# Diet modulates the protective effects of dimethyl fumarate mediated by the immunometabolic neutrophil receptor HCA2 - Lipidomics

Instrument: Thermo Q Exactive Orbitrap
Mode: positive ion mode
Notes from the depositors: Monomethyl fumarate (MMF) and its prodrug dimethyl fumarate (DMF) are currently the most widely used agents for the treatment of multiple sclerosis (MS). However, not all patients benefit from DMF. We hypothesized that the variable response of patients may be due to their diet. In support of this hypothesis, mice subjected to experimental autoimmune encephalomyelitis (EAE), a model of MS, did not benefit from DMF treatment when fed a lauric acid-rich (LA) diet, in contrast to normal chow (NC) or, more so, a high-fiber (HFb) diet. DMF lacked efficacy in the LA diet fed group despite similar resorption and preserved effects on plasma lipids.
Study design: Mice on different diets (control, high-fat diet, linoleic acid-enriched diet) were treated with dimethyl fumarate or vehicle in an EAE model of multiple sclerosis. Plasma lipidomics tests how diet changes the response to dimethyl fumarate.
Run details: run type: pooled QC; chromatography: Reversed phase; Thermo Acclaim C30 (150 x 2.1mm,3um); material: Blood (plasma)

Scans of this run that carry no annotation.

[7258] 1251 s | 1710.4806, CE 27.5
**HIGH, > 30 %** 853.7285; 854.7344; 879.7449; 880.7474
**MID, 10–30 %** 575.5059; 597.4875; 599.5052; 623.5021; 905.7613
**LOW, ≤ 10 %** 551.5042; 573.4894; 576.5112; 577.5226; 578.5260; 598.4916; 600.5087; 601.5180; 602.5258; 624.5070; 625.5213; 827.7164; 906.7635

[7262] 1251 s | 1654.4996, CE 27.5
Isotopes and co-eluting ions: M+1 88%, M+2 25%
**HIGH, > 30 %** 523.4756; 549.4898; 551.5051; 575.5083; 576.5097; 577.5215; 601.5234
**MID, 10–30 %** 121.1019; 192.8039; 265.2548; 313.2769; 336.8340; 388.7774; 524.4839; 526.9841; 578.5256; 602.5274; 651.5173; 705.8339
**LOW, ≤ 10 %** 120.2511; 123.1171; 125.9013; 141.9197

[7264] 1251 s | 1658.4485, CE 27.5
**HIGH, > 30 %** 827.7163; 853.7275; 854.7335; 879.7457; 880.7470
**MID, 10–30 %** 523.4725; 575.5067; 802.7111; 828.7130; 1006.3652; 1100.5658; 1133.6859
**LOW, ≤ 10 %** 121.6684; 128.0730; 147.4220; 171.2873

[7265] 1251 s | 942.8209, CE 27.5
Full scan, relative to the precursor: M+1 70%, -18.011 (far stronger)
**HIGH, > 30 %** 91.9523; 264.2695
**MID, 10–30 %** 81.1081; 242.9812; 590.1806

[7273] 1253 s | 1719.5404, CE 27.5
**HIGH, > 30 %** 563.5065; 575.5076; 577.5217; 578.5231; 589.5223; 601.5206; 603.5334
**MID, 10–30 %** 121.1015; 135.1172; 247.2431; 265.2534; 339.2897; 564.5104; 576.5103; 590.5260; 591.5447; 599.5075; 602.5236; 604.5427; 1674.2363
**LOW, ≤ 10 %** 123.1168; 135.5273; 136.7904; 149.1322; 152.2851; 194.0356; 196.0217; 228.2537; 239.2385; 697.8746; 754.8128

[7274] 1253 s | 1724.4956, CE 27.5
**HIGH, > 30 %** 867.7440; 879.7448; 905.7606
**MID, 10–30 %** 575.5048; 597.4875; 599.4982; 623.5051; 841.7342; 893.7614; 931.7828
**LOW, ≤ 10 %** 132.1452; 136.5088; 310.9061; 316.8952; 577.5206; 585.4910; 601.5233; 601.9255; 618.3638; 625.5189; 649.5264; 784.7891; 853.7263; 1219.5206

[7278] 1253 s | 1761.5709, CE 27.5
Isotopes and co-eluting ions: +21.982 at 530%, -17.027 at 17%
**HIGH, > 30 %** 576.5109; 577.5193; 578.5234; 579.5280; 601.5231; 602.5243; 603.5332; 604.5404; 879.7477; 905.7676; 929.7656
**MID, 10–30 %** 121.1010; 135.1172; 139.1359; 151.7390; 161.3032; 192.5512; 237.2950; 261.2181; 352.8898; 411.7820; 575.5062; 599.5024; 628.5403

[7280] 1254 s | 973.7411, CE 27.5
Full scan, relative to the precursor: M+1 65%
**HIGH, > 30 %** 905.7614
**LOW, ≤ 10 %** 91.9492; 91.9550; 95.8823; 112.0482; 168.8969; 175.1724; 374.9161; 546.4838; 577.5133; 599.5067; 603.5308; 623.5050; 625.5197; 649.5208; 735.2389

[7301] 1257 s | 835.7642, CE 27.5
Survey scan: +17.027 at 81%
**HIGH, > 30 %** 835.7667
**MID, 10–30 %** 75.9677; 91.9486; 91.9546; 571.5520; 773.2397

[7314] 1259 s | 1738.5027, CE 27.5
**HIGH, > 30 %** 182.5957; 277.4858; 511.6628; 577.5205; 759.5968; 860.8969; 879.7497; 953.5759
**MID, 10–30 %** 137.5450

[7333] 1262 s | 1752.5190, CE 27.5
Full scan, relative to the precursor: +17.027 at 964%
**HIGH, > 30 %** 369.3549; 370.3564; 881.7686; 893.7650; 1455.6063; 1463.0265; 1481.6614
**MID, 10–30 %** 177.5914; 207.8242

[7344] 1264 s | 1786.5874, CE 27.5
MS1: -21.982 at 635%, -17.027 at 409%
**HIGH, > 30 %** 577.5216; 603.5342; 604.5435; 605.5494; 627.5395
**MID, 10–30 %** 133.1016; 203.1799; 265.2538; 339.2899; 341.3075; 578.5303; 606.5581; 629.5557; 804.1758; 1611.3258
**LOW, ≤ 10 %** 123.1174; 135.1163; 149.1329; 247.2415; 286.9201; 342.0216; 569.3575

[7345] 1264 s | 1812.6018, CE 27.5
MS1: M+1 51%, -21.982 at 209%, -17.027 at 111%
**HIGH, > 30 %** 577.5242; 603.5385; 604.5446; 605.5559
**MID, 10–30 %** 133.1019; 135.1171; 168.7624; 169.6346; 203.0212; 220.7372; 265.2562; 320.8921; 326.2070; 339.2931; 439.3151; 492.3253; 757.3848; 1063.3668; 1464.4680

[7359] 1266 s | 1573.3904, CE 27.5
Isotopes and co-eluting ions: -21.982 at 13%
**HIGH, > 30 %** 577.5213; 578.5240; 603.5371
**MID, 10–30 %** 265.2538; 604.5396
**LOW, ≤ 10 %** 109.1010; 111.1170; 121.1014; 123.1171; 135.1166; 149.1325; 151.1477; 239.2375; 247.2424; 266.2556; 369.3510; 575.5082; 577.6141; 579.5355; 1128.7178; 1184.7942

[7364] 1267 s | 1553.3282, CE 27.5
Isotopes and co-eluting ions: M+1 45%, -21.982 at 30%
**HIGH, > 30 %** 855.7429; 856.7453
**MID, 10–30 %** 577.5226; 578.5193; 599.5011
**LOW, ≤ 10 %** 152.2383; 192.0999; 194.8811; 200.3719; 240.0942; 430.3974; 601.7990; 685.2041; 831.4803

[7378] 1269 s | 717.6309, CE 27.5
**HIGH, > 30 %** 68.0111; 69.0703; 83.0858; 91.9482; 91.9542; 93.0372; 95.0858; 97.1023; 109.1014; 111.1175; 129.0090; 135.1176; 147.1177; 149.1336; 161.1331; 162.1367; 175.1499; 232.0266; 370.3559; 371.3580; 395.3676; 396.3723
**MID, 10–30 %** 75.0262; 96.0895

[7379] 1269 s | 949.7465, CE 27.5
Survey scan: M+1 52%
**HIGH, > 30 %** 881.7590
**MID, 10–30 %** 599.5031
**LOW, ≤ 10 %** 78.8856; 81.0703; 90.9768; 91.9483; 91.9548; 95.0862; 97.9733; 109.1018; 222.1145; 265.2542; 323.8120; 577.5210; 592.3917; 603.5378; 625.5150; 850.3102; 920.8123

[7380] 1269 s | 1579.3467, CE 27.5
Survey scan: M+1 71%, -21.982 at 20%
**HIGH, > 30 %** 881.7617; 882.7677
**MID, 10–30 %** 599.5056
**LOW, ≤ 10 %** 116.6526; 138.8501; 164.9387; 181.6024; 197.3925; 302.9457; 412.5150

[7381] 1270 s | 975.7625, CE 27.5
**HIGH, > 30 %** 907.7770
**MID, 10–30 %** 91.9478; 91.9543; 625.5141
**LOW, ≤ 10 %** 97.1015; 100.8641; 110.0477; 603.5355; 623.5079; 690.6392

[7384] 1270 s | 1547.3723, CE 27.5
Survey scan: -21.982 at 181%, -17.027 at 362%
**HIGH, > 30 %** 551.5084; 577.5208; 853.7504; 1298.9631
**MID, 10–30 %** 131.9958; 278.4616; 389.3961; 407.0286; 444.9036; 825.6581; 903.7731; 1095.5209

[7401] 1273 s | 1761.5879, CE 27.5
**HIGH, > 30 %** 131.8702; 151.4080; 196.1744; 199.0951; 208.8222; 237.6599; 255.7782; 303.9742; 373.7608; 547.8474; 577.5263; 603.5390; 853.0063; 1417.4756

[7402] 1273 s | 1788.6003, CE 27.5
**HIGH, > 30 %** 144.3285; 157.8083; 159.2594; 167.5211; 169.8508; 354.8359; 512.9610; 770.6752; 906.4650; 1319.6882; 1397.1313

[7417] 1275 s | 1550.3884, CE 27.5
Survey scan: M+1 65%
**HIGH, > 30 %** 577.5217; 578.5211; 603.5377
**MID, 10–30 %** 604.5325; 620.6034
**LOW, ≤ 10 %** 109.7696; 112.3438; 112.8188; 135.1160; 137.8959; 159.2585; 229.9532; 245.9875; 265.2513; 270.1672; 327.3220; 366.6341; 493.6121

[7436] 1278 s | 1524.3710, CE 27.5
**HIGH, > 30 %** 117.3600; 138.5634; 184.2243; 193.5101; 205.1989; 551.5022; 577.5206; 578.5205; 655.0832; 1199.1289

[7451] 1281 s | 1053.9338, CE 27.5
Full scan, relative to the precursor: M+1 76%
**HIGH, > 30 %** 184.0742
**LOW, ≤ 10 %** 86.0966; 91.9532; 125.0008; 178.1238; 231.2075; 474.3775; 753.0123; 907.7815

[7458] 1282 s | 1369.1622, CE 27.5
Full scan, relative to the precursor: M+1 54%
**HIGH, > 30 %** 327.2304; 695.5768; 696.5799
**MID, 10–30 %** 328.2335
**LOW, ≤ 10 %** 95.0860; 111.1174; 147.1174; 161.1336; 202.0702; 208.9612; 369.3522; 370.3556; 419.2333; 537.7125; 696.7013; 867.3073; 1185.3004

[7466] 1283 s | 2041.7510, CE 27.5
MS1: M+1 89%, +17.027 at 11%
**HIGH, > 30 %** 327.2306; 695.5763
**MID, 10–30 %** 696.5807
**LOW, ≤ 10 %** 146.3937; 184.4055; 207.1806; 212.5890; 245.0321; 275.0386; 369.3538; 370.3573; 1081.9255; 1416.8264; 1528.3284

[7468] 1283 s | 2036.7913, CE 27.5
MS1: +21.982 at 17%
**HIGH, > 30 %** 369.3529
**LOW, ≤ 10 %** 147.1170; 149.1331; 156.2599; 161.1326; 175.1480; 187.7338; 215.1799; 217.7182; 243.2122; 247.2400; 259.2427; 287.2695; 341.7306; 370.3541; 620.6199; 1296.9741; 1710.6553

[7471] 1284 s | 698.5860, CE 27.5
**HIGH, > 30 %** 698.5942
**MID, 10–30 %** 91.9505; 328.2360; 329.2385
**LOW, ≤ 10 %** 82.9547; 163.0526; 297.3233; 327.2322; 330.2409; 334.7423

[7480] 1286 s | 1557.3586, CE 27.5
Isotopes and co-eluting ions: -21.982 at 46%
**HIGH, > 30 %** 883.7641; 884.7794
**MID, 10–30 %** 112.4587; 145.3633; 146.8819; 183.1493; 261.6905; 310.0758; 498.4625; 639.5552; 996.1760

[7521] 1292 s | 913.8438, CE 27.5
**HIGH, > 30 %** 69.8129; 71.0859; 85.1012; 90.1536; 109.8167; 564.8743

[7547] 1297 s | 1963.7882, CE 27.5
**HIGH, > 30 %** 369.3528
**MID, 10–30 %** 147.1173; 161.1330; 370.3558
**LOW, ≤ 10 %** 135.1173; 149.1331; 175.1487; 189.1645; 201.1648; 203.1802; 215.1801; 217.1955; 219.2112; 229.1958; 233.2272; 243.2116; 247.2429; 257.2273; 259.2429; 273.2585; 287.2740

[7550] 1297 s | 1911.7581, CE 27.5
**HIGH, > 30 %** 369.3528
**MID, 10–30 %** 147.1173; 161.1332; 370.3558
**LOW, ≤ 10 %** 135.1173; 149.1329; 175.1489; 189.1645; 203.1801; 215.1800; 219.2114; 229.1955; 233.2274; 243.2115; 247.2424; 257.2275; 259.2430; 287.2741

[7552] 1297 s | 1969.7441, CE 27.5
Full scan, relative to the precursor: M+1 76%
**HIGH, > 30 %** 303.2304; 671.5764
**MID, 10–30 %** 672.5788
**LOW, ≤ 10 %** 304.2348; 329.2463; 369.3527; 370.3554; 371.3597; 697.5918

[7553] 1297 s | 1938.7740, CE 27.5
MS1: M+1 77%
**HIGH, > 30 %** 369.3528
**MID, 10–30 %** 147.1172; 161.1331; 370.3557
**LOW, ≤ 10 %** 133.1009; 135.1174; 149.1329; 175.1486; 179.1792; 189.1649; 203.1794; 215.1801; 219.2110; 229.1954; 233.2270; 243.2120; 247.2421; 257.2258; 259.2430; 273.2583; 287.2733

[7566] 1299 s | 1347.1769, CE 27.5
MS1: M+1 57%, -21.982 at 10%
**HIGH, > 30 %** 303.2304; 329.2462; 671.5771; 672.5799; 697.5917; 698.5956
**MID, 10–30 %** 330.2496; 369.3539
**LOW, ≤ 10 %** 95.0860; 109.1016; 121.1013; 135.1173; 147.1174; 161.1333; 215.1804; 303.2642; 304.2336; 370.3561; 371.3591; 672.4711; 697.7166

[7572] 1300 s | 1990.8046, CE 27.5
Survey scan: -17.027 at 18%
**HIGH, > 30 %** 369.3528
**MID, 10–30 %** 161.1335; 370.3565
**LOW, ≤ 10 %** 147.1173; 149.1327; 175.1482; 179.1797; 189.1649; 203.1800; 215.1801; 217.1946; 229.1951; 233.2278; 243.2117; 247.2428; 257.2271; 259.2432; 273.2590; 287.2742; 739.1619; 837.6227; 1162.8649; 1815.3772

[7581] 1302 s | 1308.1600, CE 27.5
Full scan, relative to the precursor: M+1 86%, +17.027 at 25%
**HIGH, > 30 %** 303.2303; 671.5769; 697.5908
**MID, 10–30 %** 91.9502; 329.2439
**LOW, ≤ 10 %** 95.0859; 141.9143; 151.1481; 317.1564; 348.7304; 369.2997; 369.3515; 370.3565; 371.3614; 443.4477; 659.5719; 671.4659; 685.5850

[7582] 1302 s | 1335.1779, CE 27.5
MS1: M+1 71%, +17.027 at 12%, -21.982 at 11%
**HIGH, > 30 %** 303.2301; 329.2452; 671.5774; 672.5806; 685.5909; 686.5987; 697.5893; 698.5965
**MID, 10–30 %** 95.0855; 304.2352; 330.2513; 357.0870; 369.3518; 686.7070; 1157.8127
**LOW, ≤ 10 %** 158.0691; 169.1555; 430.9593; 431.0200; 534.1337

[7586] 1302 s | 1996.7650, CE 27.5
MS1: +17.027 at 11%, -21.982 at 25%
**HIGH, > 30 %** 303.2307; 329.2466; 671.5754; 672.5842; 697.5931; 698.5987
**MID, 10–30 %** 161.1333; 369.3549; 370.3558; 397.3832; 673.5959; 695.5757; 699.6119; 854.9775; 1221.1727
**LOW, ≤ 10 %** 147.1179; 173.1360; 362.3124; 373.0923; 383.3698; 398.3925; 499.7021; 544.2166; 970.5276
